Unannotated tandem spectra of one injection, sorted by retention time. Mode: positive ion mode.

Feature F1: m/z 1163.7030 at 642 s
picco 1163.6975 int. 100 / picco 498.9384 int. 20 / picco 889.7057 int. 9

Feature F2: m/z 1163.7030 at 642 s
picco 1163.7032 int. 100 / picco 350.0806 int. 32 / picco 1136.0404 int. 19 / picco 907.4700 int. 13 / picco 135.1140 int. 5 / picco 703.4887 int. 4 / picco 1074.8815 int. 2

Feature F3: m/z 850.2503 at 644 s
picco 371.1001 int. 100 / picco 355.0702 int. 61 / picco 445.1217 int. 56 / picco 356.0689 int. 37 / picco 372.1026 int. 32 / picco 446.1221 int. 30 / picco 429.0884 int. 27 / picco 281.0506 int. 27 /
picco 430.0880 int. 26 / picco 223.0629 int. 23 / picco 282.0517 int. 21 / picco 503.1054 int. 21 / picco 447.1205 int. 20 / picco 373.0987 int. 20

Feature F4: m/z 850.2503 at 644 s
picco 355.0694 int. 100 / picco 356.0671 int. 34 / picco 281.0517 int. 34 / picco 73.0465 int. 30 / picco 223.0636 int. 29 / picco 266.9970 int. 28 / picco 341.0203 int. 25 / picco 342.0179 int. 22 /
picco 357.0640 int. 22 / picco 224.0611 int. 13 / picco 429.0887 int. 10 / picco 207.0313 int. 9 / picco 283.0459 int. 8 / picco 372.0984 int. 8

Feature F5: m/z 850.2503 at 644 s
picco 371.1007 int. 100 / picco 355.0688 int. 51 / picco 445.1193 int. 49 / picco 372.1015 int. 34 / picco 373.0997 int. 25 / picco 446.1201 int. 25 / picco 356.0699 int. 21 / picco 447.1182 int. 20 /
picco 297.0826 int. 19 / picco 281.0494 int. 18 / picco 429.0882 int. 15 / picco 357.0721 int. 13 / picco 520.1373 int. 10 / picco 430.0869 int. 10

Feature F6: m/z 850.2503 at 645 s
picco 355.0696 int. 100 / picco 73.0464 int. 72 / picco 341.0170 int. 53 / picco 281.0510 int. 39 / picco 356.0697 int. 38 / picco 223.0634 int. 22 / picco 147.0650 int. 20 / picco 266.9992 int. 18 /
picco 342.0185 int. 16 / picco 357.0672 int. 14 / picco 207.0340 int. 14 / picco 282.0503 int. 14 / picco 343.0146 int. 12 / picco 429.0870 int. 11

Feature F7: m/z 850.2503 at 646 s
picco 355.0698 int. 100 / picco 341.0171 int. 53 / picco 281.0509 int. 46 / picco 356.0705 int. 40 / picco 73.0461 int. 28 / picco 357.0670 int. 25 / picco 147.0645 int. 22 / picco 223.0621 int. 16 /
picco 266.9993 int. 14 / picco 343.0163 int. 13 / picco 342.0179 int. 13 / picco 429.0861 int. 12 / picco 207.0316 int. 10 / picco 224.0631 int. 10

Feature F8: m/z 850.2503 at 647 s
picco 355.0703 int. 100 / picco 281.0492 int. 51 / picco 266.9970 int. 45 / picco 341.0155 int. 29 / picco 223.0641 int. 25 / picco 147.0653 int. 24 / picco 283.0465 int. 21 / picco 73.0465 int. 20 /
picco 429.0892 int. 17 / picco 237.0765 int. 12 / picco 431.0921 int. 10 / picco 413.3388 int. 10 / picco 225.0644 int. 10 / picco 284.0400 int. 10

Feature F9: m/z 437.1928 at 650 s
picco 437.1900 int. 100 / picco 263.1604 int. 23 / picco 258.2823 int. 22 / picco 315.1531 int. 13 / picco 239.1461 int. 4

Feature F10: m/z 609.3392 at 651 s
picco 609.3386 int. 100 / picco 566.4846 int. 1

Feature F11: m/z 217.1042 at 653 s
picco 217.1043 int. 100 / picco 119.1607 int. 4

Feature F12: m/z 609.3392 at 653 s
picco 609.3412 int. 100 / picco 177.1375 int. 2

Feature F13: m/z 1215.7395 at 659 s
picco 1215.7355 int. 100 / picco 840.6526 int. 10

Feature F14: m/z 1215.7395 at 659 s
picco 1215.7441 int. 100 / picco 667.3712 int. 47 / picco 764.4911 int. 22 / picco 237.8142 int. 12 / picco 611.5475 int. 7

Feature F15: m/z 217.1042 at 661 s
picco 217.1060 int. 100 / picco 217.1442 int. 20

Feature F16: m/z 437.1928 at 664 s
picco 437.1927 int. 100 / picco 437.3941 int. 3 / picco 437.3214 int. 1

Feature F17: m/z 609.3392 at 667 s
picco 609.3399 int. 100 / picco 177.1113 int. 26

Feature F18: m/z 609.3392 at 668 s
picco 609.3386 int. 100 / picco 609.4728 int. 6

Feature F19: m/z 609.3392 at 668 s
picco 609.3373 int. 100 / picco 84.0784 int. 26

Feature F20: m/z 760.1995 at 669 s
picco 371.1015 int. 100 / picco 223.0635 int. 59 / picco 355.0694 int. 56 / picco 445.1184 int. 33 / picco 372.0970 int. 32 / picco 373.1005 int. 27 / picco 298.0844 int. 24 / picco 356.0677 int. 24 /
picco 281.0489 int. 23 / picco 430.0908 int. 22 / picco 760.2043 int. 22 / picco 431.0750 int. 20 / picco 297.0803 int. 19 / picco 137.1304 int. 18

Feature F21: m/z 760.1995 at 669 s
picco 355.0704 int. 100 / picco 281.0494 int. 77 / picco 266.9963 int. 68 / picco 267.9990 int. 55 / picco 207.0317 int. 49 / picco 223.0644 int. 30 / picco 356.0660 int. 29 / picco 341.0188 int. 28 /
picco 343.0168 int. 22 / picco 282.0500 int. 17 / picco 226.0450 int. 16 / picco 261.0401 int. 15 / picco 73.0460 int. 14 / picco 283.0518 int. 12

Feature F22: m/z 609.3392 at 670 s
picco 609.3411 int. 100 / picco 283.2374 int. 13

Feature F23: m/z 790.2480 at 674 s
picco 371.1013 int. 100 / picco 504.1054 int. 65 / picco 429.0899 int. 51 / picco 355.0687 int. 43 / picco 283.0468 int. 42 / picco 446.1195 int. 34 / picco 373.0997 int. 33 / picco 431.0828 int. 31 /
picco 281.0499 int. 30 / picco 237.0775 int. 26 / picco 503.1081 int. 25 / picco 298.0838 int. 23 / picco 505.1064 int. 20 / picco 311.0966 int. 18

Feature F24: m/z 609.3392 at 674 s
picco 609.3390 int. 100

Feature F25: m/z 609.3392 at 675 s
picco 609.3340 int. 100 / picco 577.3098 int. 17 / picco 355.0665 int. 11 / picco 388.1404 int. 10 / picco 542.4156 int. 8 / picco 192.9223 int. 6

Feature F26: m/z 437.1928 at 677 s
picco 437.1917 int. 100 / picco 95.0838 int. 13

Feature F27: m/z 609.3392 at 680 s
picco 609.3389 int. 100 / picco 609.6129 int. 5 / picco 609.2046 int. 3

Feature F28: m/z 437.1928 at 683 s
picco 437.1970 int. 100 / picco 303.1371 int. 11

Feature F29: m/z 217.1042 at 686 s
picco 96.0807 int. 100 / picco 217.1009 int. 89 / picco 187.0730 int. 58 / picco 160.1236 int. 54 / picco 160.1612 int. 2

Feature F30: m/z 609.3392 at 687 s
picco 609.3392 int. 100 / picco 354.3344 int. 8

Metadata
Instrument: 6545 Q-TOF LC/MS
Run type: blank
Method: Agilent 6545 Q-TOF LC/MS
Project: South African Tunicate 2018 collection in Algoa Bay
